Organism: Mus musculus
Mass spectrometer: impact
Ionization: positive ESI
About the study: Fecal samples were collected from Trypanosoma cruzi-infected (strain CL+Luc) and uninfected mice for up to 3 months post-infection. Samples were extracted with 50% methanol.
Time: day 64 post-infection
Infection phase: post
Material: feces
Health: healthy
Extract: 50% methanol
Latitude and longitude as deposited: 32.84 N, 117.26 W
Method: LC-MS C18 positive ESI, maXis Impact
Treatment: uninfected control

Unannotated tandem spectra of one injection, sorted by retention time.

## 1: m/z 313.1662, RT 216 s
120.0851 100
110.0761 19
86.1012 12
157.1379 11
103.0582 9
311.1540 8
121.0878 7
84.0873 7
149.0626 6
136.0798 6
162.0602 5

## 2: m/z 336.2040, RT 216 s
143.1224 100
86.1020 75
120.0847 74
176.1114 44
166.0891 19
158.1013 17
110.0752 13
136.0674 11
159.0982 11
240.1597 9
204.1238 8
70.0718 8
119.0779 8
84.0868 7
132.0865 7
144.1254 7
274.1238 6
121.0902 6
320.1867 6
177.1106 6
143.0779 5
148.0652 5

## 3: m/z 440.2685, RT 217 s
147.0484 100
206.1208 90
201.0584 69
256.0635 49
204.1061 46
323.0932 39
294.2195 33
132.0700 32
277.1941 32
120.0853 29
229.1583 28
86.1025 28
422.1623 25
187.1486 17
110.0757 15
207.1246 13
298.1117 12
72.0858 12
245.1529 11
291.0677 11
215.1425 11
202.0632 10

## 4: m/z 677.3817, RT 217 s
86.1019 100
171.1170 94
319.1430 86
228.1373 83
120.0857 67
143.1226 61
223.1087 55
299.1744 55
172.0749 54
284.2013 50
387.2075 50
215.1425 48
394.1721 47
398.2411 43
136.0801 43
285.1575 42
280.1351 40
157.1374 38
185.1318 35
229.1586 34
200.1428 33
489.2471 31

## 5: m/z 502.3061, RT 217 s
236.1317 100
86.1015 54
279.1379 42
120.0857 30
136.0802 21
159.0966 18
229.1588 17
110.0770 17
485.2661 17
245.1497 16
137.0637 16
102.0606 16
197.1307 15
307.2048 15
215.1429 14
243.1380 14
185.1696 14
235.1471 14
201.1268 14
171.1152 13
132.0707 13
263.1432 13

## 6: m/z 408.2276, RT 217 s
120.0854 100
86.1016 60
215.1425 53
166.0911 44
231.1162 40
277.1206 38
249.1285 22
102.0597 21
243.1376 16
136.0815 12
84.0498 12
186.0944 10
197.1316 10
121.0903 8
232.1202 8
167.0944 8
147.1174 7
110.0756 6
278.1236 6
188.0747 6
103.0616 6
143.1232 6

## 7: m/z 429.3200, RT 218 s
171.1534 100
86.1018 81
229.1582 54
199.1484 52
136.0801 49
173.1328 37
143.1225 35
231.1733 35
185.1683 33
120.0854 31
72.0863 29
273.1261 24
70.0717 21
159.1165 20
201.1266 18
199.1839 16
213.1622 13
197.1336 12
171.1181 12
110.0744 12
129.1060 10
132.1065 9

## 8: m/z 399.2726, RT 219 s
86.1018 100
229.1579 88
129.1068 70
171.1169 46
143.1227 42
120.0851 40
70.0710 26
157.1014 22
159.0964 20
72.0863 18
231.1745 15
170.0640 15
110.0754 14
132.1054 12
215.1416 12
185.1677 12
147.1169 11
156.0833 11
230.1582 11
281.0967 10
183.1540 9
201.1279 8

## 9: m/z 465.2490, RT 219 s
120.0853 100
173.1325 62
86.1022 51
136.0804 34
201.1270 33
143.1216 25
166.0903 21
159.0803 20
279.1728 17
110.0748 13
229.1577 13
116.0750 13
121.0887 11
70.0712 11
265.1595 10
130.0704 10
129.1059 9
263.1439 9
187.0741 9
102.0591 9
174.1371 8
171.1168 8

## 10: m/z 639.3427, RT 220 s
263.1423 100
313.1788 53
295.1683 47
331.1894 40
116.0753 37
323.1633 33
265.1575 33
236.1162 32
341.1734 32
218.1058 28
120.0851 25
293.1526 23
279.1362 22
359.1845 20
349.1991 19
264.1460 18
470.2305 17
251.1427 17
215.1427 15
269.1529 15
297.1477 14
440.2198 14

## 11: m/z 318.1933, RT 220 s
159.0960 100
132.0853 35
144.0853 30
130.0700 17
170.0645 17
160.0988 9
142.0690 7
301.1576 6

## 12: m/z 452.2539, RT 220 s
146.0855 100
100.0810 36
259.1682 18
86.1020 15
120.0857 11
147.0898 10
156.0703 9
241.1586 7
213.1630 5
166.0907 4
169.1374 4

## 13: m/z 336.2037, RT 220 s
120.0854 100
143.1225 57
86.1016 35
166.0903 12
110.0756 8
177.1065 7
121.0890 6

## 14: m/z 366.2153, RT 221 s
173.1330 100
86.1018 51
120.0856 45
110.0770 11
166.0897 11
128.1130 10
129.1069 8
136.0798 8
174.1351 8
207.1160 8
201.1272 7
159.0963 6
147.1181 5
156.0808 5
84.0858 5
91.0602 5
84.0491 4
162.0934 4

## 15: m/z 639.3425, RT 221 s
263.1421 100
236.1163 84
313.1788 53
349.1992 46
295.1683 37
331.1885 37
116.0754 36
341.1741 30
323.1629 30
120.0855 28
265.1572 28
218.1064 27
377.1949 26
293.1523 23
279.1373 22
264.1449 18
359.1849 17
187.1475 16
269.1536 15
200.0960 15
470.2318 15
251.1433 14

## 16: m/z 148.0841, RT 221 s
106.0700 100
130.0698 79
148.0802 58
103.0592 43
120.0848 16
94.0708 16
105.0500 11
118.0697 7
95.0546 6
79.0595 6
104.0578 5
77.0461 5
105.0742 4
119.0771 4

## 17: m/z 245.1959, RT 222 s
86.1022 100
107.0902 17
163.1538 14
121.1060 10
69.0767 8
155.0883 5
109.1070 5
135.1240 5

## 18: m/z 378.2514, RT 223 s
86.1018 100
120.0853 84
185.1686 65
172.1190 22
217.1396 20
166.0905 19
176.1104 16
72.0860 15
187.1474 10
265.1590 9
221.1319 9
104.0577 7
110.0761 7
213.1630 6
169.1385 6
87.1040 6
233.1530 6
132.1067 5
186.1721 5
121.0886 5
229.1580 5
279.1741 4

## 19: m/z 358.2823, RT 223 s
86.1016 100
199.1842 37
245.1898 10
289.1642 10
120.0847 6
87.1048 5
227.1775 4

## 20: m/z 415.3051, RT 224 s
86.1019 100
143.1225 77
157.1376 76
228.0507 57
185.1328 41
171.1167 37
120.0852 33
72.0866 27
245.1896 25
413.2534 25
110.0752 20
231.1736 15
229.1596 15
132.1067 14
147.1181 12
185.1692 12
129.1070 12
70.0716 12
159.0964 10
130.0907 10
201.1278 9
199.1831 9

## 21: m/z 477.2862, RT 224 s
187.1481 100
120.0853 40
116.0753 32
263.1422 30
215.1428 28
188.1510 12
86.1020 8
264.1454 5
142.1270 5
121.0883 4
216.1460 4

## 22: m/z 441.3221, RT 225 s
229.1582 100
120.0849 57
86.1020 27
70.0714 17
185.1686 16
165.1064 15
230.1593 12
169.1382 12
183.1540 10
166.0906 9
225.0954 9
197.1316 9
231.1154 7
136.0802 7
276.1365 7
249.1297 6
187.1498 6
72.0870 6
110.0763 6
121.0872 6
213.1637 6
157.1143 6

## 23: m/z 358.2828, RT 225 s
86.1015 100
199.1845 32
120.0842 25
110.0760 19
130.0704 17
245.1868 15
116.0737 13
289.1653 12
125.0886 10
129.1054 10
175.1239 9
87.1053 8
84.0870 8
228.0526 7
72.0855 7
130.0923 7
201.1293 6
70.0712 6
221.1280 6
131.0905 6
119.0883 6
159.0977 6

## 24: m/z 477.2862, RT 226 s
187.1480 100
120.0853 39
116.0753 35
263.1425 29
215.1429 27
188.1514 13
86.1018 8
264.1451 5
142.1273 5
101.0762 4
121.0887 4

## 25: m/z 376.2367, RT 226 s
120.0853 100
263.1425 25
219.1531 16
217.1405 16
86.1013 15
172.1197 12
279.1728 10
70.0715 9
72.0863 7
121.0892 6
104.0573 5
110.0762 5
264.1451 5
169.1378 4
229.1596 4

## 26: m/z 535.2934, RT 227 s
245.1532 100
263.1427 73
132.0702 58
116.0752 48
120.0852 41
273.1482 37
225.1637 35
253.1578 22
86.1021 20
246.1559 13
264.1455 12
136.0798 11
130.0911 11
243.1738 10
112.0808 9
274.1522 7
173.1319 6
271.1681 5
533.2632 5
121.0879 5
86.0652 5
159.0928 5

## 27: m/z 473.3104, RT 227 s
187.1481 100
120.0853 43
215.1431 33
116.0751 31
263.1417 25
86.1021 17
201.1271 8
229.1583 6
243.1369 5
185.1686 4
188.1502 4

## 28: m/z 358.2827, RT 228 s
86.1019 100
199.1838 30
245.1896 16
132.1061 7
227.1780 4
87.1048 4

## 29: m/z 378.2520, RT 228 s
120.0852 100
86.1018 55
185.1685 40
72.0867 19
279.1731 13
219.1521 11
166.0906 10
121.0888 9
229.1599 8
263.1425 7
217.1398 7
172.1193 7
186.1726 6
213.1640 5
103.0600 5
104.0579 4
180.1053 4

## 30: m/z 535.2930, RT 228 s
245.1525 100
263.1420 72
132.0699 58
120.0852 47
116.0750 44
273.1473 38
225.1631 34
253.1579 22
130.0908 20
86.1023 19
243.1739 15
136.0807 13
264.1450 11
246.1566 11
112.0807 10
159.0947 7
187.1490 6
274.1513 6
271.1690 6
173.1327 6
226.1662 5
215.1423 5

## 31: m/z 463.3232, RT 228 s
86.1015 100
120.0856 71
203.1235 58
185.1687 57
173.1333 49
377.1414 46
359.1310 38
147.1176 38
458.2974 35
116.0742 31
187.1121 31
159.0974 31
110.0769 30
159.1159 29
171.1167 28
263.1429 26
231.1189 25
201.1256 24
199.1147 23
72.0870 23
171.1531 23
187.1488 22

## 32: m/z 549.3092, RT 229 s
146.0855 100
259.1682 67
263.1421 48
287.1633 36
116.0752 30
120.0851 26
239.1789 23
100.0807 15
267.1731 10
260.1718 10
86.1016 9
264.1449 7
147.0887 7
434.2315 6
288.1660 6
159.0962 6
241.1580 5
144.1061 4

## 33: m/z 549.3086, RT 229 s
146.0856 100
259.1686 68
263.1423 45
287.1630 35
116.0754 31
120.0854 25
239.1791 21
100.0808 14
159.0960 10
260.1714 10
267.1737 8
86.1020 8
264.1454 8
147.0886 7
288.1660 6
241.1591 5
434.2290 5

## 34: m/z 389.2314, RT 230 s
159.0960 100
187.0914 59
144.0854 43
132.0851 42
230.1329 40
99.0614 30
170.0640 22
130.0706 18
301.1574 16
185.1115 16
180.1056 16
86.1009 16
158.0885 13
120.0857 13
110.0757 12
169.0832 8
188.0932 8
160.1014 8
136.0760 7
231.1371 6
70.0709 6
258.1214 6

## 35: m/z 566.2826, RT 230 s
159.0957 100
130.0697 97
86.1021 38
235.1217 37
331.1527 34
233.1535 31
234.1387 27
212.1069 27
110.0759 25
132.1064 23
120.0855 22
358.1998 22
136.0800 20
227.1051 19
214.1591 17
131.0730 16
162.0807 16
197.1334 15
263.1411 15
199.1118 15
215.1424 14
187.1497 13

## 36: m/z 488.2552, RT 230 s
86.1018 100
243.1374 90
199.1842 75
166.0534 53
197.1326 42
120.0848 35
132.1060 31
159.0957 26
227.1788 21
201.1270 20
215.1437 20
229.1586 16
263.1425 15
145.0648 13
138.0601 13
295.1703 13
200.1874 12
261.1488 11
219.0829 10
247.0774 10
110.0770 10
122.0647 10

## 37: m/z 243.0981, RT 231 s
172.0910 100
198.0699 80
216.0802 72
170.0749 26
145.0804 19
130.0696 13
200.0851 12
173.0941 8
199.0721 7
118.0701 6
217.0831 5
190.1014 5
103.0591 5

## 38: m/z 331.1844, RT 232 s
259.1548 100
269.1945 14
260.1582 8
241.1988 7
287.2052 5
110.0757 5
251.1825 5
86.1004 5
157.1058 4
147.1227 4

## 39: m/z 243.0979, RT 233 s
172.0914 100
198.0703 82
216.0801 69
170.0750 32
145.0807 22
130.0693 15
200.0860 12
199.0722 10
173.0945 8
103.0589 6
190.1009 6
217.0854 5
118.0700 5
157.0680 4

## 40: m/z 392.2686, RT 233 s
86.1018 100
199.1841 48
159.0964 29
279.1743 12
120.0854 11
130.0705 10
170.0646 10
132.0847 8
188.0753 7
87.1051 7
227.1823 7
110.0748 7
200.1867 7
180.1069 6
160.0980 6
144.0854 5
166.0896 5
245.0977 5

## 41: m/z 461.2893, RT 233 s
187.1486 100
86.1021 67
215.1429 55
136.0443 51
110.0757 49
120.0856 42
199.1836 26
187.1134 24
233.1550 24
173.1326 22
188.1515 19
142.1262 18
243.1393 18
197.1319 17
159.1175 16
159.0959 14
303.1376 13
132.1067 12
147.1174 12
201.1253 11
169.1386 11
352.1991 9

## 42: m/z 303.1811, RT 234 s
180.1065 100
124.0817 16
255.1160 15
181.1098 13
120.0849 12
130.0702 9
121.0943 9
159.1206 8
144.1430 8
162.0964 6
211.1376 6
138.0960 6
155.0903 6
146.0681 6
147.1266 6
107.0552 6
126.0973 5
137.1027 5
110.0741 5
95.0689 5
229.1317 5
113.0704 5

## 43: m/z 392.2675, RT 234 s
86.1018 100
159.0962 32
199.1840 32
120.0859 20
180.1069 14
130.0704 13
110.0766 9
132.0854 9
133.1029 7
377.2858 7
107.0912 7
119.0899 6
227.1789 6
105.0735 6
147.1203 6
166.0902 5
149.1374 5
95.0879 5
109.1077 5
201.1283 5
144.0866 5
170.0655 5

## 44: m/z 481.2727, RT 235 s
356.2463 100
173.1326 83
126.0267 47
120.0852 45
86.1020 38
201.1276 37
180.1056 34
231.1642 31
85.0346 29
357.2491 26
187.1483 25
276.1276 23
156.0814 22
355.2593 20
302.1438 20
279.1761 19
110.0761 18
144.1057 18
269.1780 17
149.1367 17
166.0900 15
159.0958 14

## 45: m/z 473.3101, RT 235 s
200.1433 100
86.1018 54
201.1277 33
229.1584 32
263.1426 25
228.1380 23
155.1222 22
183.1170 21
120.0855 19
229.1239 17
187.1479 17
245.1900 14
141.1064 13
70.0715 10
215.1444 10
116.0749 9
206.1224 9
199.1851 9
233.1682 8
185.1687 8
110.0752 7
202.1296 6

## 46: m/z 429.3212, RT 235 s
86.1020 100
157.1384 84
185.1319 56
120.0857 23
199.1861 22
245.1898 21
427.2327 19
110.0761 15
132.1076 11
70.0702 10
136.0794 9
227.1807 9
87.1064 9
147.1183 7
130.0916 7
159.0941 6
180.1031 5
223.1614 5
235.1131 5
260.1997 5
309.0892 5
158.1395 5

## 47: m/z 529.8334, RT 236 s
199.1837 100
86.1024 80
227.1784 68
155.0856 55
120.0854 50
527.2034 37
302.1539 31
130.0904 29
502.2334 28
431.1964 28
381.2150 26
110.0764 22
116.0758 21
229.1584 21
159.0964 21
129.1062 19
156.0798 19
205.0989 19
70.0720 18
200.1887 17
305.0922 17
147.1167 16

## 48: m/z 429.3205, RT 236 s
157.1380 100
86.1018 84
185.1333 49
245.1898 31
120.0853 17
309.0894 15
199.1834 14
427.2297 14
132.1068 11
158.1413 10
110.0762 10
130.0912 6
129.1067 6
136.0792 6
87.1053 6
188.0744 6
201.1288 5
186.1341 5
246.1947 5
427.2775 5
263.1432 5
414.1307 4

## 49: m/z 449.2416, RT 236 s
159.0964 100
377.2173 82
449.2371 59
120.0851 55
272.1788 48
86.1019 38
130.0694 34
170.0643 25
143.1226 24
255.1515 21
110.0755 19
187.0877 19
378.2230 18
72.0869 18
157.1373 18
173.1335 17
227.1584 17
180.1064 16
160.0988 16
144.0864 16
132.0863 14
185.1312 11

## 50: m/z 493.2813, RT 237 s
145.0652 100
120.0856 80
205.1366 47
86.1021 35
187.1116 23
206.0857 23
215.1054 21
180.1068 20
201.1266 18
120.0489 18
235.1108 17
263.1441 17
110.0756 16
279.1734 13
136.0814 13
70.0708 13
159.0954 10
197.1334 10
72.0873 10
206.1393 10
333.1526 10
265.1210 9

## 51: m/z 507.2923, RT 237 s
120.0850 100
136.0799 65
86.1012 54
201.1268 41
229.1585 37
110.0757 35
159.0969 34
263.1408 28
229.1215 26
233.1342 23
183.1548 21
215.1429 21
235.1473 20
70.0702 19
159.1160 19
72.0882 19
197.1316 19
243.1378 19
261.1227 17
249.1637 17
166.0896 16
505.2998 16

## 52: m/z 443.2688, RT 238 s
206.1212 100
295.2046 42
130.1272 28
278.1773 23
107.0540 20
207.1240 13
277.1938 9
296.2079 8
86.1025 5
149.0642 4
120.0852 4

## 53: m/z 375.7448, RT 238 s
303.1806 100
120.0853 70
129.1067 30
263.1425 30
304.1850 16
86.1014 9
84.0864 7
264.1458 6
159.0959 6
233.1688 6
103.0589 5
70.0715 5
110.0761 5
170.0644 4
121.0896 4

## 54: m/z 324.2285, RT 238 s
133.1056 100
131.0902 53
147.1208 52
105.0745 47
86.1019 47
149.1015 39
175.1154 31
91.0593 29
109.0695 24
132.1052 24
193.1264 22
151.1151 20
107.0540 13
119.0907 13
107.0902 12
129.0753 11
151.0807 11
121.1050 11
93.0742 10
157.1046 10
134.1100 9
79.0599 9

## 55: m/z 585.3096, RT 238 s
166.0541 100
295.1680 25
138.0593 12
167.0564 10
541.2676 10
120.0853 9
126.0597 6
251.1419 6
122.0647 6
296.1709 5
86.1018 5
342.2045 5
116.0751 4
182.0848 4

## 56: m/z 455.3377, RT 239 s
206.1214 100
229.1584 70
309.1838 48
126.0957 33
144.1061 28
292.1583 22
86.1018 16
199.1828 15
107.0542 15
143.1223 13
70.0709 12
207.1245 12
230.1613 11
291.1730 11
120.0854 8
116.0753 7
180.1056 6
227.1785 6
310.1865 6
183.1541 5
125.1144 5

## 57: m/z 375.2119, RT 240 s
303.1809 100
120.0858 16
304.1840 12
86.1032 8
129.1074 8
110.0756 7
170.0647 6
263.1445 6
109.1059 5
159.0943 4
132.0868 4

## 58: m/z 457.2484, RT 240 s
229.1582 100
206.1216 69
86.1018 42
309.1823 39
199.1841 28
120.0865 26
126.0958 23
110.0759 21
70.0710 16
143.1218 16
207.1250 16
144.1068 15
183.1532 15
187.1481 14
292.1602 14
291.1729 14
227.1801 12
173.1331 12
230.1607 11
185.1692 10
180.1053 9
107.0542 9

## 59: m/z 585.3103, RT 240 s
166.0541 100
295.1686 22
138.0593 15
120.0857 13
167.0578 10
541.2670 8
122.0641 7
116.0746 7
126.0588 7
86.1024 7
263.1411 5
251.1420 4
229.1585 4
542.2717 4
199.1833 4

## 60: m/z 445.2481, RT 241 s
250.1471 100
137.0640 75
267.1734 69
251.1499 16
179.0741 14
268.1766 12
72.0870 7
138.0678 6
206.1212 4
